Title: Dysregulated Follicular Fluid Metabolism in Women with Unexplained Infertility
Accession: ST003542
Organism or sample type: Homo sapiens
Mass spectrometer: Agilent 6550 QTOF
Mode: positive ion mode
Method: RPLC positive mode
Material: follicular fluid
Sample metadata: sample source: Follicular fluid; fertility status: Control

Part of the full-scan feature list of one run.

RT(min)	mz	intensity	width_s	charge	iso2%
4.64	201.1575	2.2e3	20	-	-
4.64	366.2336	2.1e3	27	-	-
4.64	202.1404	1.9e3	40	-	-
4.64	243.0822	1.9e3	33	-	-
4.64	343.1681	1.6e3	60	-	-
4.64	268.2073	1.6e3	16	-	-
4.64	217.1525	1.4e3	53	-	-
4.64	306.1849	1.4e3	36	-	-
4.72	404.2589	9.2e3	27	1	-
4.72	113.0576	6.0e3	214	-	-
4.72	244.1154	5.8e3	24	-	-
4.72	180.1006	4.3e3	34	-	-
4.72	311.1449	3.7e3	42	-	-
4.72	175.0930	3.6e3	15	-	-
4.72	155.1050	3.4e3	28	-	-
4.72	192.1007	3.0e3	60	-	-
4.72	150.0895	1.6e3	71	-	-
4.72	155.0817	1.6e3	76	-	-
4.72	148.0837	1.5e3	23	-	-
4.77	237.0995	1.9e4	22	1	-
4.77	189.0997	1.6e4	22	1	-
4.77	224.0806	1.1e4	19	-	-
4.77	112.0458	9.5e3	422	-	-
4.77	207.0558	7.5e3	14	-	-
4.77	125.0140	7.4e3	22	-	-
4.77	334.2173	6.3e3	35	-	-
4.77	327.1898	6.0e3	32	-	-
4.77	295.1492	6.0e3	35	1	-
4.77	318.2224	5.1e3	18	-	-
4.77	282.1864	4.4e3	43	-	-
4.77	408.2664	4.3e3	23	-	-
4.77	460.2124	3.8e3	15	-	-
4.77	309.1765	3.8e3	39	-	-
4.77	226.0788	3.7e3	18	-	-
4.77	106.0843	3.7e3	15	-	-
4.77	194.0939	3.7e3	32	-	-
4.77	144.1361	3.5e3	53	-	-
4.77	249.1086	3.3e3	54	-	-
4.77	318.1855	3.0e3	44	-	-
4.77	350.2129	3.0e3	35	-	-
4.77	381.2184	2.5e3	23	-	-
4.77	385.1921	2.4e3	37	-	-
4.77	225.1089	2.4e3	65	-	-
4.77	112.0801	2.2e3	51	-	-
4.77	268.1124	1.9e3	28	-	-
4.77	299.1468	1.6e3	70	-	-
4.77	579.1642	1.4e3	28	-	-
4.77	168.1360	1.4e3	28	-	-
4.84	109.0998	2.0e4	77	1	-
4.84	348.2332	1.2e4	29	-	-
4.84	166.1565	9.9e3	24	-	-
4.84	365.2247	8.9e3	46	-	-
4.84	280.1509	8.0e3	26	-	-
4.84	179.0639	7.8e3	244	-	-
4.84	298.2184	7.4e3	29	-	-
4.84	206.1722	7.1e3	19	-	-
4.84	135.1146	6.2e3	80	-	-
4.84	217.1331	5.9e3	27	-	-
4.84	212.1613	5.5e3	32	-	-
4.84	270.1862	4.7e3	57	-	-
4.84	336.2333	4.3e3	32	-	-
4.84	225.1456	3.9e3	111	-	-
4.84	158.0627	3.7e3	22	-	-
4.84	124.0814	3.6e3	164	-	-
4.84	162.1460	3.6e3	14	-	-
4.84	320.2382	3.5e3	44	-	-
4.84	154.0847	3.5e3	32	-	-
4.84	263.1576	3.3e3	26	-	-
4.84	325.1603	3.2e3	27	-	-
4.84	168.1011	3.1e3	56	-	-
4.84	362.2479	2.6e3	48	-	-
4.84	167.0819	2.6e3	45	-	-
4.84	266.1368	2.5e3	41	-	-
4.84	281.1705	2.4e3	27	-	-
4.84	290.2261	2.0e3	22	-	-
4.84	330.1871	1.9e3	54	-	-
4.84	410.2709	1.8e3	22	-	-
4.84	332.2376	1.8e3	18	-	-
4.84	147.0422	1.7e3	70	-	-
4.84	331.1324	1.6e3	26	-	-
4.89	344.2028	2.0e4	18	1	-
4.89	159.0781	1.9e4	26	1	-
4.89	257.0537	1.7e4	24	-	-
4.89	172.1668	1.7e4	21	-	-
4.89	288.1763	1.4e4	29	-	-
4.89	363.1591	9.2e3	24	-	-
4.89	273.0926	9.0e3	14	-	-
4.89	108.0794	8.2e3	132	-	-
4.89	191.1403	6.2e3	45	-	-
4.89	320.2014	5.2e3	37	-	-
4.89	265.1390	3.6e3	69	-	-
4.89	131.0483	3.2e3	82	-	-
4.89	187.1087	2.6e3	31	-	-
4.89	214.1418	2.6e3	61	-	-
4.89	288.2122	2.4e3	40	-	-
4.89	200.1261	2.1e3	86	-	-
4.89	137.0219	1.8e3	190	-	-
4.89	350.2461	1.5e3	19	-	-
4.96	165.0872	1.3e4	32	-	-
4.96	244.1509	5.4e3	26	-	-
4.96	131.0674	3.5e3	63	-	-
4.96	301.1610	3.0e3	37	-	-
4.96	279.0360	2.9e3	14	-	-
4.96	405.1693	2.8e3	14	-	-
4.96	202.0826	2.6e3	17	-	-
4.96	144.0555	2.4e3	22	-	-
5.03	304.1662	2.0e4	14	-	-
5.03	151.0497	1.4e4	14	-	-
5.03	321.1258	1.2e4	18	-	-
5.03	161.0624	1.1e4	14	-	-
5.03	107.0243	1.1e4	18	-	-
5.03	284.1452	6.3e3	18	-	-
5.03	244.2230	5.4e3	36	-	-
5.03	295.0675	5.0e3	14	-	-
5.03	357.0946	4.8e3	14	-	-
5.03	153.0492	4.8e3	14	-	-
5.03	216.1565	4.2e3	42	-	-
5.03	109.0217	3.9e3	14	-	-
5.03	269.1796	2.9e3	38	-	-
5.07	238.1362	9.0e3	21	-	-
5.07	169.1302	8.7e3	18	-	-
5.07	332.2022	8.5e3	33	-	-
5.07	268.1262	7.3e3	13	-	-
5.07	287.1067	7.1e3	18	-	-
5.07	163.0722	6.6e3	72	-	-
5.07	142.1204	6.5e3	29	-	-
5.07	268.1833	5.4e3	25	-	-
5.07	125.0578	5.4e3	73	-	-
5.07	141.0886	5.3e3	71	-	-
5.07	151.0739	5.2e3	110	-	-
5.07	152.1052	4.5e3	28	-	-
5.07	178.0837	4.5e3	22	-	-
5.07	145.0631	3.9e3	97	-	-
5.07	215.1722	2.2e3	14	-	-
5.07	565.1484	1.7e3	24	-	-
5.07	175.0154	1.6e3	109	-	-
5.13	149.0211	1.4e4	32	-	-
5.13	151.1458	1.0e4	25	-	-
5.13	146.1153	9.8e3	13	-	-
5.13	177.0523	8.6e3	28	-	-
5.13	268.1508	8.4e3	51	-	-
5.13	334.1021	8.4e3	51	-	-
5.13	182.1153	7.2e3	22	-	-
5.13	245.0757	7.0e3	32	-	-
5.13	312.2336	6.2e3	21	-	-
5.13	136.0739	5.5e3	22	-	-
5.13	359.2140	5.0e3	29	-	-
5.13	332.1036	4.6e3	13	-	-
5.13	206.0641	4.3e3	13	-	-
5.13	336.1386	4.2e3	25	-	-
5.13	377.1752	4.1e3	13	-	-
5.13	269.1325	3.2e3	35	-	-
5.13	147.0987	3.1e3	21	-	-
5.13	251.0908	3.0e3	13	-	-
5.13	160.1107	2.5e3	13	-	-
5.13	244.1283	2.4e3	13	-	-
5.20	287.1429	1.2e4	31	-	-
5.20	320.1452	1.1e4	13	-	-
5.20	393.2175	9.2e3	14	-	-
5.20	139.0729	8.7e3	60	-	-
5.20	155.1047	6.1e3	40	-	-
5.20	167.1405	5.7e3	32	-	-
5.20	310.1229	5.6e3	25	-	-
5.20	326.2101	5.5e3	33	-	-
5.20	153.0893	5.4e3	94	-	-
5.20	490.2587	5.4e3	22	-	-
5.20	149.1301	5.2e3	48	-	-
5.20	191.1102	4.8e3	13	-	-
5.20	331.2229	4.4e3	24	-	-
5.20	360.2256	4.0e3	29	-	-
5.20	115.0730	4.0e3	83	-	-
5.20	383.1991	3.2e3	45	-	-
5.20	315.1303	2.9e3	43	-	-
5.20	272.1471	2.8e3	13	-	-
5.20	222.1457	2.7e3	67	-	-
5.20	223.0942	2.7e3	41	-	-
5.20	192.1362	2.5e3	60	-	-
5.20	198.1099	2.3e3	37	-	-
5.20	201.1548	2.0e3	22	-	-
5.20	198.1463	2.0e3	73	-	-
5.20	343.1707	1.9e3	18	-	-
5.20	309.1999	1.9e3	29	-	-
5.25	188.1618	1.8e4	18	-	-
5.25	273.1652	1.4e4	14	-	-
5.25	128.1053	1.2e4	22	-	-
5.25	125.0949	1.1e4	14	-	-
5.25	178.1201	1.1e4	66	-	-
5.25	277.1386	1.1e4	29	1	-
5.25	237.1443	8.7e3	48	-	-
5.25	137.0943	8.2e3	94	-	-
5.25	392.2591	8.1e3	24	-	-
5.25	271.1862	6.2e3	29	-	-
5.25	358.2175	5.9e3	21	-	-
5.25	219.0992	5.1e3	24	-	-
5.25	235.0940	5.1e3	21	-	-
5.25	211.1301	5.0e3	29	-	-
5.25	302.2272	4.9e3	22	-	-
5.25	406.2738	4.1e3	22	-	-
5.25	101.0584	3.7e3	87	-	-
5.25	408.2563	3.6e3	25	-	-
5.25	169.0830	3.6e3	38	-	-
5.25	299.1836	3.4e3	26	-	-
5.25	156.1359	3.1e3	37	-	-
5.25	273.1054	2.8e3	14	-	-
5.25	221.1140	2.7e3	68	-	-
5.25	330.2581	2.7e3	25	-	-
5.25	122.0966	2.5e3	22	-	-
5.25	355.1986	2.3e3	24	-	-
5.25	367.2049	2.2e3	48	-	-
5.25	376.2641	2.2e3	15	-	-
5.25	181.1557	2.1e3	21	-	-
5.25	287.1970	2.0e3	39	-	-
5.32	314.2134	1.8e4	24	1	-
5.32	258.1663	1.5e4	25	-	-
5.32	390.2438	1.2e4	36	1	-
5.32	293.1341	9.5e3	21	-	-
5.32	317.1174	8.5e3	14	-	-
5.32	402.2320	8.5e3	14	-	-
5.32	342.2436	7.2e3	20	-	-
5.32	243.1172	6.8e3	18	-	-
5.32	407.1849	6.7e3	18	-	-
5.32	226.1414	5.3e3	20	-	-
5.32	246.1458	5.2e3	17	-	-
5.32	307.0880	4.8e3	14	-	-
5.32	231.0734	4.7e3	21	-	-
5.32	295.1809	4.6e3	23	-	-
5.32	263.0987	3.9e3	17	-	-
5.32	380.2730	3.9e3	14	-	-
5.32	233.1162	3.9e3	72	-	-
5.32	313.2001	3.9e3	23	-	-
5.32	269.1720	3.7e3	43	-	-
5.32	279.1551	3.6e3	17	-	-
5.32	219.1341	3.5e3	89	-	-
5.32	197.1507	3.5e3	27	-	-
5.32	194.1518	3.3e3	22	-	-
5.32	200.1625	3.3e3	21	-	-
5.32	180.1038	3.1e3	56	-	-
5.32	277.1750	3.0e3	59	-	-
5.32	248.1261	3.0e3	37	-	-
5.32	173.1300	3.0e3	52	-	-
5.32	353.1892	2.8e3	62	-	-
5.32	163.1459	2.6e3	50	-	-
5.32	103.0738	2.5e3	71	-	-
5.32	266.1712	2.5e3	28	-	-
5.32	371.2025	2.4e3	39	-	-
5.32	168.0714	2.4e3	30	-	-
5.32	210.1464	2.2e3	57	-	-
5.32	183.1132	2.1e3	25	-	-
5.32	337.1952	2.0e3	38	-	-
5.38	226.1771	1.9e4	27	-	-
5.38	179.1038	1.5e4	46	-	-
5.38	281.1912	1.2e4	14	-	-
5.38	216.1205	1.0e4	17	-	-
5.38	330.2017	1.0e4	17	-	-
5.38	477.3030	7.8e3	17	-	-
5.38	212.1255	6.2e3	31	-	-
5.38	640.1401	4.9e3	14	-	-
5.38	286.1982	4.6e3	25	-	-
5.38	153.1250	4.5e3	111	-	-
5.38	258.2024	4.3e3	33	-	-
5.38	192.1010	3.5e3	36	-	-
5.38	183.0980	3.5e3	51	-	-
5.38	233.1136	3.5e3	43	-	-
5.38	293.1702	3.5e3	38	-	-
5.38	373.1981	3.2e3	27	-	-
5.38	214.1765	2.9e3	23	-	-
5.38	300.1199	2.8e3	14	-	-
5.38	291.1542	2.4e3	30	-	-
5.38	203.1399	2.4e3	72	-	-
5.38	237.1804	2.3e3	23	-	-
5.38	187.1451	2.1e3	29	-	-
5.44	259.1620	2.1e4	20	-	-
5.44	167.1039	2.1e4	20	-	-
5.44	365.1512	1.5e4	12	-	-
5.44	236.0861	1.3e4	16	-	-
5.44	214.1042	1.3e4	20	-	-
5.44	177.1085	1.3e4	12	-	-
5.44	332.1792	1.2e4	12	-	-
5.44	231.1323	1.2e4	23	-	-
5.44	341.1701	1.2e4	15	-	-
5.44	339.0924	1.0e4	12	-	-
5.44	139.1097	8.6e3	97	-	-
5.44	205.1197	5.3e3	71	-	-
5.44	160.1304	4.8e3	12	-	-
5.44	137.0578	4.6e3	143	-	-
5.44	144.1729	4.3e3	17	-	-
5.44	197.0738	4.2e3	39	-	-
5.44	245.1126	3.3e3	15	-	-
5.44	322.1639	2.9e3	12	-	-
5.44	316.1154	2.7e3	15	-	-
5.44	245.1466	2.5e3	13	-	-
5.44	263.0639	2.3e3	12	-	-
5.49	249.1198	2.0e4	22	1	-
5.49	183.0775	1.0e4	26	-	-
5.49	331.1325	8.6e3	12	-	-
5.49	275.1271	8.6e3	24	-	-
5.49	285.1991	6.7e3	51	-	-
5.49	189.0971	4.7e3	26	-	-
5.49	342.0247	4.6e3	32	-	-
5.49	174.1823	4.0e3	33	-	-
5.54	338.0503	2.0e4	15	-	-
5.54	336.0525	1.6e4	18	-	-
5.54	424.3001	1.5e4	18	1	-
5.54	343.0064	8.0e3	12	-	-
5.54	215.1396	7.7e3	22	-	-
5.54	356.2578	6.6e3	15	-	-
5.54	154.0215	6.6e3	12	-	-
5.54	230.0700	5.8e3	22	-	-
5.54	341.0080	5.5e3	12	-	-
5.54	340.0480	4.9e3	12	-	-
5.54	366.0817	4.9e3	15	-	-
5.54	684.1653	4.7e3	12	-	-
5.54	121.0266	4.1e3	56	-	-
5.54	295.2055	3.9e3	15	-	-
5.54	203.0498	3.8e3	33	-	-
5.54	682.1691	3.7e3	12	-	-
5.54	108.9450	3.6e3	31	-	-
5.54	344.0222	3.1e3	24	-	-
5.59	165.0083	2.1e4	19	-	-
5.59	152.0237	1.9e4	19	-	-
5.59	163.0288	1.7e4	15	-	-
5.59	331.1681	1.5e4	19	-	-
5.59	153.0673	1.4e4	19	-	-
5.59	342.2089	1.4e4	21	1	-
5.59	189.0434	1.4e4	15	-	-
5.59	165.0439	1.3e4	15	-	-
5.59	384.9569	1.2e4	16	-	-
5.59	388.9529	1.1e4	16	-	-
5.59	408.0324	9.9e3	16	-	-
5.59	364.9728	9.9e3	16	-	-
5.59	412.0286	8.5e3	13	-	-
5.59	129.0661	8.4e3	21	-	-
5.59	167.0045	6.3e3	12	-	-
5.59	154.0760	6.2e3	16	-	-
5.59	152.0633	6.2e3	22	-	-
5.59	151.0292	5.6e3	15	-	-
5.59	147.0778	5.1e3	140	-	-
5.59	116.0593	5.0e3	21	-	-
5.59	362.9751	4.9e3	13	-	-
5.59	315.1740	4.2e3	21	-	-
5.59	191.0401	3.9e3	12	-	-
5.59	143.0828	3.0e3	47	-	-
5.59	133.0631	2.3e3	49	-	-
5.63	410.0303	1.8e4	16	-	-
5.63	341.2123	1.5e4	15	-	-
5.63	300.1771	1.1e4	21	-	-
5.63	299.2148	1.1e4	15	-	-
5.63	474.2278	9.9e3	15	-	-
5.63	533.2998	9.4e3	21	1	-
5.63	149.0576	7.1e3	44	-	-
5.63	168.1362	5.6e3	35	-	-
5.63	451.2123	5.3e3	13	-	-
5.63	137.1302	4.2e3	65	-	-
5.63	431.2022	4.0e3	31	-	-
5.63	505.3054	3.8e3	28	-	-
5.63	208.1668	3.8e3	35	-	-
5.63	169.1204	3.6e3	27	-	-
5.63	102.0451	3.5e3	24	-	-
5.63	164.1053	2.3e3	15	-	-
5.68	325.2171	1.9e4	15	-	-
5.68	377.1746	8.7e3	15	-	-
5.68	507.2454	7.7e3	24	1	-
5.68	120.0554	7.7e3	15	-	-
5.68	250.0826	4.2e3	15	-	-
5.68	719.2682	3.2e3	15	-	-
5.68	144.0984	3.0e3	31	-	-
5.75	251.1241	2.0e4	31	1	-
5.75	309.2220	1.5e4	15	-	-
5.75	290.2281	1.2e4	18	-	-
5.75	250.1703	1.1e4	22	-	-
5.75	499.3311	9.9e3	19	1	-
5.75	173.0933	6.8e3	53	-	-
5.75	467.2242	5.6e3	15	-	-
5.75	255.1192	5.1e3	34	-	-
5.75	171.1460	3.7e3	13	-	-
5.75	309.1270	3.0e3	18	-	-
5.75	211.1657	1.9e3	43	-	-
5.79	385.1953	1.9e4	12	-	-
5.79	341.0848	1.9e4	12	-	-
5.79	343.0815	1.1e4	12	-	-
5.79	376.2044	1.1e4	12	-	-
5.79	323.1720	1.1e4	31	1	-
5.79	621.3435	7.0e3	19	-	-
5.79	158.0703	6.6e3	19	-	-
5.79	175.1091	5.2e3	74	-	-
5.79	216.1352	4.6e3	22	-	-
5.79	790.3703	4.3e3	16	-	-
5.79	253.1396	4.1e3	107	-	-
5.79	157.0645	4.0e3	16	-	-
5.79	207.1349	3.8e3	28	-	-
5.79	183.1349	3.7e3	77	-	-
5.79	213.0653	3.5e3	12	-	-
5.79	201.1237	3.4e3	43	-	-
5.79	202.1049	3.4e3	12	-	-
5.79	144.0548	3.2e3	24	-	-
5.79	450.2276	3.2e3	31	-	-
5.84	122.0949	2.0e4	22	-	-
5.84	425.1319	1.9e4	22	-	-
5.84	355.2273	1.8e4	12	-	-
5.84	363.0521	1.1e4	13	-	-
